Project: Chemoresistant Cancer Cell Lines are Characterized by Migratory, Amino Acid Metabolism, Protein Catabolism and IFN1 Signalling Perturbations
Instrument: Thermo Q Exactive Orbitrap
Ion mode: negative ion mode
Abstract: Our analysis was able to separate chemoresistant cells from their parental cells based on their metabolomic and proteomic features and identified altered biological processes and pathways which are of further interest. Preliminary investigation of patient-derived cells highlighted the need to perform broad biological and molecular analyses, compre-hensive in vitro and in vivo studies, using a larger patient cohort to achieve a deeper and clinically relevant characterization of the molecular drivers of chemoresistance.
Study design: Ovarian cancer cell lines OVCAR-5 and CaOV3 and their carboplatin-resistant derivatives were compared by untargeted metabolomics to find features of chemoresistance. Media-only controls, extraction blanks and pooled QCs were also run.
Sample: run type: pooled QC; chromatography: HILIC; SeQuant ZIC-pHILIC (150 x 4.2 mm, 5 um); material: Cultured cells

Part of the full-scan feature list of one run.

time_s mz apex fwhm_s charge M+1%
920 692.658 9.3e5 12 - -
920 272.005 8.7e5 16 - -
920 441.767 8.4e5 10 - -
920 390.783 8.2e5 13 - -
920 389.784 7.7e5 13 - -
920 498.757 7.6e5 14 - -
920 388.786 7.4e5 10 - -
920 194.004 7.2e5 6 - -
920 471.745 7.2e5 12 - -
920 509.708 6.6e5 15 - -
920 576.682 6.5e5 8 - -
920 414.785 6.2e5 12 - -
920 510.707 5.8e5 6 - -
920 690.661 5.6e5 15 - -
920 189.942 5.3e5 23 - -
920 532.711 5.2e5 8 - -
920 251.963 4.8e5 5 - -
920 249.944 4.6e5 6 - -
920 188.972 4.4e5 5 - -
921 189.988 2.7e6 9 - -
921 154.012 1.9e6 8 - -
921 580.675 1.7e6 13 - -
921 211.970 1.4e6 9 - -
921 476.752 1.0e6 14 - -
921 447.743 8.7e5 15 - -
921 247.947 8.3e5 12 - -
921 582.676 7.9e5 20 - -
921 686.642 7.3e5 11 - -
921 458.723 7.3e5 7 - -
921 417.765 7.3e5 15 - -
921 500.723 7.0e5 12 - -
921 702.610 6.6e5 15 - -
921 399.766 6.2e5 17 - -
921 234.981 6.1e5 16 - -
921 642.655 5.9e5 15 - -
921 264.908 5.9e5 14 - -
921 448.741 5.9e5 15 - -
921 684.646 5.8e5 16 - -
921 296.824 5.2e5 19 - -
921 259.976 5.2e5 5 - -
921 327.888 5.0e5 11 - -
921 340.832 4.8e5 7 - -
921 446.745 4.7e5 17 - -
921 552.701 4.5e5 7 - -
921 548.730 4.4e5 7 - -
921 606.684 3.8e5 8 - -
922 214.048 2.5e6 10 - -
922 578.678 1.5e6 15 - -
922 442.767 9.2e5 13 - -
922 533.711 8.7e5 11 - -
922 294.824 8.5e5 32 - -
922 506.754 8.5e5 20 - -
922 369.788 8.2e5 15 - -
922 191.986 7.9e5 8 - -
922 173.006 7.7e5 24 - -
922 479.729 7.6e5 7 - -
922 394.790 6.7e5 14 - -
922 271.926 6.3e5 9 - -
922 329.885 6.0e5 7 - -
922 455.726 5.8e5 9 - -
922 600.688 4.4e5 5 - -
923 131.046 2.1e6 10 - -
923 338.836 1.1e6 23 - -
923 646.649 9.5e5 16 - -
923 189.004 8.5e5 10 - -
923 486.704 7.9e5 9 - -
923 427.747 7.6e5 17 - -
923 640.634 6.9e5 6 - -
923 226.923 6.2e5 8 - -
923 400.789 5.9e5 10 - -
923 354.781 4.4e5 27 - -
924 398.840 2.2e6 19 - -
924 456.725 1.2e6 5 - -
924 423.740 1.0e6 9 - -
924 457.725 9.6e5 13 - -
924 477.721 8.2e5 14 - -
924 395.760 6.9e5 14 - -
924 429.743 6.1e5 12 - -
924 393.763 5.8e5 5 - -
925 236.866 3.4e6 36 - -
925 452.718 1.0e6 10 - -
925 428.745 8.9e5 17 - -
925 515.684 7.7e5 5 - -
925 487.703 6.7e5 12 - -
925 483.696 6.3e5 7 - -
925 672.533 5.3e5 6 - -
925 539.686 4.9e5 14 - -
925 550.638 3.3e6 14 - -
925 270.845 2.6e6 34 - -
925 534.669 1.6e6 19 - -
925 457.696 1.3e6 11 - -
925 612.589 7.2e5 12 - -
926 156.877 1.8e6 13 - -
926 458.695 1.6e6 11 - -
926 519.657 9.5e5 12 - -
926 679.503 8.2e5 6 - -
926 527.633 7.6e5 8 - -
926 546.645 7.4e5 13 - -
926 431.724 6.5e5 12 - -
926 638.544 5.6e5 7 - -
926 92.918 5.3e5 11 - -
927 618.548 2.2e6 9 - -
927 619.547 1.6e6 6 - -
927 555.637 1.5e6 6 - -
927 547.721 1.5e6 6 - -
927 520.659 1.4e6 13 - -
927 467.677 1.4e6 11 - -
927 649.526 1.3e6 7 1 50
927 448.667 1.3e6 8 - -
927 332.750 1.2e6 8 - -
927 390.708 1.2e6 9 - -
927 498.640 1.1e6 8 - -
927 664.554 9.2e5 12 - -
927 494.718 8.7e5 8 - -
927 554.629 8.3e5 14 - -
927 525.635 8.0e5 11 - -
927 473.652 8.0e5 8 - -
927 592.567 7.8e5 5 - -
927 469.674 7.5e5 9 - -
927 554.676 7.5e5 9 - -
927 820.444 6.9e5 10 - -
927 566.581 6.9e5 6 - -
927 800.411 6.8e5 8 - -
927 734.468 6.5e5 7 - -
927 533.608 6.4e5 5 - -
927 92.935 6.3e5 15 - -
927 639.543 6.1e5 5 - -
927 540.769 5.8e5 8 - -
927 385.716 5.5e5 5 - -
927 582.585 5.5e5 7 - -
927 176.825 5.0e5 20 - -
927 878.399 4.3e5 7 - -
928 558.592 3.4e6 8 1 17
928 388.711 2.7e6 9 - -
928 796.418 2.5e6 7 - -
928 620.546 2.2e6 9 1 40
928 792.422 2.1e6 8 - -
928 798.416 1.9e6 7 - -
928 789.466 1.9e6 8 - -
928 787.468 1.5e6 8 - -
928 786.511 1.5e6 7 - -
928 550.680 1.5e6 9 - -
928 648.526 1.4e6 7 - -
928 497.679 1.4e6 7 - -
928 590.568 1.3e6 5 - -
928 616.551 1.2e6 7 1 64
928 495.680 1.1e6 8 - -
928 428.703 1.1e6 9 - -
928 422.714 9.7e5 11 - -
928 777.559 9.1e5 9 - -
928 677.507 9.1e5 7 - -
928 516.651 9.1e5 10 - -
928 782.516 8.7e5 8 - -
928 790.425 8.7e5 5 - -
928 480.670 8.7e5 10 - -
928 531.611 8.3e5 5 - -
928 472.654 8.3e5 5 - -
928 553.639 8.2e5 8 - -
928 437.721 8.0e5 5 - -
928 434.762 8.0e5 6 - -
928 559.630 7.3e5 8 - -
928 708.483 7.2e5 7 - -
928 485.768 7.0e5 5 - -
928 543.727 6.8e5 5 - -
928 508.623 6.5e5 8 - -
928 542.766 6.4e5 6 - -
928 854.378 6.1e5 7 - -
928 203.889 5.9e5 6 - -
928 439.719 5.8e5 7 - -
928 549.718 5.8e5 6 - -
928 538.771 5.6e5 5 - -
928 538.629 5.5e5 6 - -
928 783.551 5.4e5 5 - -
928 456.697 5.3e5 8 - -
928 735.465 5.2e5 5 - -
928 776.598 5.0e5 5 - -
928 501.670 4.5e5 5 - -
928 308.774 4.0e5 12 - -
929 446.670 3.2e6 9 - -
929 794.421 2.6e6 8 - -
929 382.720 2.6e6 8 - -
929 126.998 2.5e6 40 - -
929 608.597 2.2e6 14 - -
929 424.711 2.1e6 11 - -
929 426.707 2.0e6 11 - -
929 506.625 2.0e6 9 - -
929 274.839 1.8e6 32 - -
929 364.754 1.8e6 11 - -
929 459.693 1.7e6 11 - -
929 791.462 1.6e6 7 - -
929 678.503 1.6e6 6 - -
929 440.677 1.5e6 8 - -
929 610.595 1.5e6 13 - -
929 499.675 1.4e6 5 - -
929 370.744 1.3e6 9 - -
929 493.679 1.2e6 12 - -
929 779.556 1.1e6 6 - -
929 545.724 1.1e6 8 - -
929 680.502 1.0e6 6 - -
929 600.583 1.0e6 6 - -
929 591.567 1.0e6 7 - -
929 466.677 9.9e5 9 - -
929 647.527 9.6e5 7 - -
929 793.463 9.6e5 6 - -
929 781.553 9.2e5 6 - -
929 736.463 8.9e5 7 - -
929 487.765 8.9e5 7 - -
929 489.763 8.9e5 5 - -
929 589.569 8.8e5 6 - -
929 218.878 8.3e5 15 - -
929 548.682 8.3e5 8 - -
929 205.886 8.2e5 8 - -
929 674.515 8.1e5 5 1 58
929 602.580 8.0e5 9 - -
929 738.461 6.8e5 6 - -
929 378.759 6.8e5 15 - -
929 774.601 6.7e5 5 - -
929 474.651 6.4e5 5 - -
929 180.904 6.2e5 18 - -
929 852.380 6.1e5 6 - -
929 585.591 5.5e5 9 - -
929 429.807 5.0e5 5 - -
929 484.807 4.8e5 4 - -
929 479.692 4.7e5 5 - -
929 436.760 4.2e5 7 - -
929 463.670 4.1e5 5 - -
929 216.833 4.0e5 6 - -
930 272.842 3.6e6 35 - -
930 484.665 2.4e6 11 - -
930 542.622 2.1e6 11 - -
930 544.621 1.8e6 12 - -
930 203.009 1.7e6 12 - -
930 486.664 1.6e6 11 - -
930 784.513 1.5e6 8 - -
930 492.720 1.4e6 6 - -
930 488.684 1.4e6 10 - -
930 274.792 1.3e6 11 - -
930 552.678 1.3e6 8 - -
930 436.718 1.0e6 17 - -
930 204.941 9.8e5 23 - -
930 557.634 9.5e5 9 - -
930 556.596 8.0e5 6 - -
930 709.481 7.2e5 7 - -
930 707.483 6.8e5 8 - -
930 439.695 6.7e5 8 - -
930 205.006 6.5e5 7 - -
930 509.673 6.5e5 10 - -
930 530.613 6.3e5 6 - -
930 658.541 5.8e5 6 - -
930 670.546 5.8e5 8 - -
930 618.067 5.7e5 5 - -
930 262.900 5.6e5 10 - -
930 464.669 5.5e5 5 - -
930 669.523 5.5e5 6 - -
930 379.762 5.3e5 5 - -
930 441.715 5.1e5 4 - -
930 532.609 5.0e5 7 - -
930 581.585 4.8e5 6 - -
930 583.591 4.8e5 4 - -
930 670.597 4.1e5 8 - -
931 368.748 2.9e6 11 - -
931 312.787 2.5e6 31 - -
931 482.667 1.9e6 12 - -
931 540.624 1.7e6 12 - -
931 606.599 1.5e6 14 - -
931 521.658 1.4e6 6 1 50
931 430.727 1.4e6 14 - -
931 676.507 1.1e6 8 - -
931 206.939 1.0e6 17 - -
931 666.555 9.9e5 12 - -
931 352.783 8.7e5 13 - -
931 644.573 8.4e5 6 - -
931 617.069 8.2e5 6 - -
931 518.650 8.1e5 14 - -
931 588.571 8.0e5 5 - -
931 785.473 6.9e5 6 - -
931 671.528 6.0e5 9 - -
931 823.400 5.0e5 5 - -
931 314.784 5.0e5 11 - -
931 496.715 4.2e5 7 - -
931 673.528 4.1e5 8 - -
932 548.640 3.1e6 14 1 28
932 376.761 2.7e6 15 - -
932 178.907 2.3e6 35 - -
932 494.676 2.1e6 13 - -
932 656.601 1.3e6 8 - -
932 592.627 1.3e6 15 - -
932 517.650 1.2e6 9 - -
932 487.673 1.2e6 10 - -
932 461.703 1.2e6 13 - -
932 489.673 1.1e6 7 - -
932 468.674 1.1e6 12 - -
932 650.585 8.9e5 8 - -
932 668.551 8.0e5 13 - -
932 526.634 8.0e5 12 - -
932 551.639 7.9e5 9 - -
932 646.587 7.9e5 10 - -
932 405.741 5.4e5 10 - -
932 624.540 5.3e5 5 - -
932 252.818 4.3e5 7 - -
933 136.914 3.6e6 31 - -
933 372.768 2.4e6 14 - -
933 530.673 2.3e6 16 - -
933 552.635 2.0e6 14 - -
933 462.702 1.9e6 7 - -
933 588.633 1.5e6 14 - -
933 463.699 1.3e6 15 - -
933 238.864 1.2e6 17 - -
933 299.880 1.1e6 9 - -
933 196.870 1.1e6 28 - -
933 403.744 1.1e6 6 - -
933 648.585 1.0e6 14 - -
933 404.742 9.8e5 15 - -
933 600.640 9.8e5 8 - -
933 481.696 9.2e5 5 - -
933 429.715 8.6e5 11 - -
933 454.717 8.2e5 15 - -
933 486.704 7.8e5 6 - -
933 371.756 7.3e5 14 - -
933 438.698 7.1e5 10 - -
933 512.674 7.0e5 5 - -
933 375.763 6.7e5 12 - -
933 504.694 5.7e5 5 - -
933 264.897 4.7e5 8 - -
933 214.894 4.0e5 11 - -
934 596.647 2.8e6 7 - -
934 532.671 2.3e6 18 - -
934 590.630 1.7e6 15 - -
934 654.606 1.3e6 7 - -
934 453.717 1.2e6 5 - -
934 483.696 1.1e6 4 - -
934 634.622 1.0e6 13 - -
934 542.682 1.0e6 8 - -
934 636.637 9.9e5 5 - -
934 424.739 9.8e5 7 - -
934 460.696 9.7e5 14 - -
934 373.767 9.4e5 15 - -
934 574.664 9.1e5 7 - -
934 464.699 9.1e5 13 - -
934 511.674 8.8e5 13 - -
934 632.622 8.8e5 14 - -
934 658.598 8.2e5 14 - -
934 425.738 8.1e5 4 - -
934 485.706 7.9e5 5 - -
934 395.759 7.4e5 5 - -
934 400.838 7.2e5 35 - -
934 422.742 6.8e5 6 - -
934 507.698 6.7e5 4 - -
934 400.789 6.4e5 10 - -
934 393.762 6.3e5 5 - -
934 364.786 5.3e5 5 - -
935 538.687 3.6e6 7 - -
935 414.757 3.3e6 9 - -
935 472.716 2.5e6 27 - -
935 598.644 2.2e6 8 - -
935 474.713 2.0e6 9 1 26
935 148.979 1.9e6 29 - -
935 580.676 1.6e6 5 - -
935 638.633 1.3e6 5 - -
935 428.745 1.2e6 4 - -
935 516.708 9.9e5 5 - -
935 457.725 9.5e5 5 - -
935 594.649 9.4e5 7 - -
935 528.676 9.2e5 15 - -
935 320.800 8.8e5 32 - -
935 448.742 8.7e5 4 - -
935 394.761 8.5e5 7 - -
935 426.747 7.9e5 5 - -
935 417.765 5.8e5 5 - -
935 482.696 5.5e5 13 - -
935 365.781 4.8e5 5 - -
935 540.685 2.9e6 7 - -
935 354.801 2.9e6 9 - -
935 478.732 2.6e6 6 - -
935 416.754 2.5e6 8 - -
935 522.719 2.3e6 5 - -
935 578.678 1.9e6 6 - -
935 412.760 1.8e6 9 - -
935 536.692 1.5e6 7 - -
935 644.652 1.5e6 5 - -
935 626.683 1.4e6 5 - -
935 451.749 1.4e6 5 - -
935 398.767 1.4e6 5 - -
935 452.748 1.2e6 4 - -
935 297.883 1.2e6 5 - -
935 369.788 1.1e6 5 - -
935 524.720 1.1e6 5 - -
935 399.766 1.1e6 5 - -
935 447.743 1.1e6 4 - -
935 427.746 1.1e6 6 - -
935 582.673 1.0e6 5 - -
935 487.702 9.1e5 5 - -
935 646.649 7.8e5 5 - -
935 500.723 7.7e5 5 - -
935 429.743 7.4e5 5 - -
935 368.789 7.0e5 5 - -
935 510.707 7.0e5 4 - -
935 370.786 6.0e5 5 - -
935 446.743 6.0e5 4 - -
935 532.711 5.7e5 5 - -
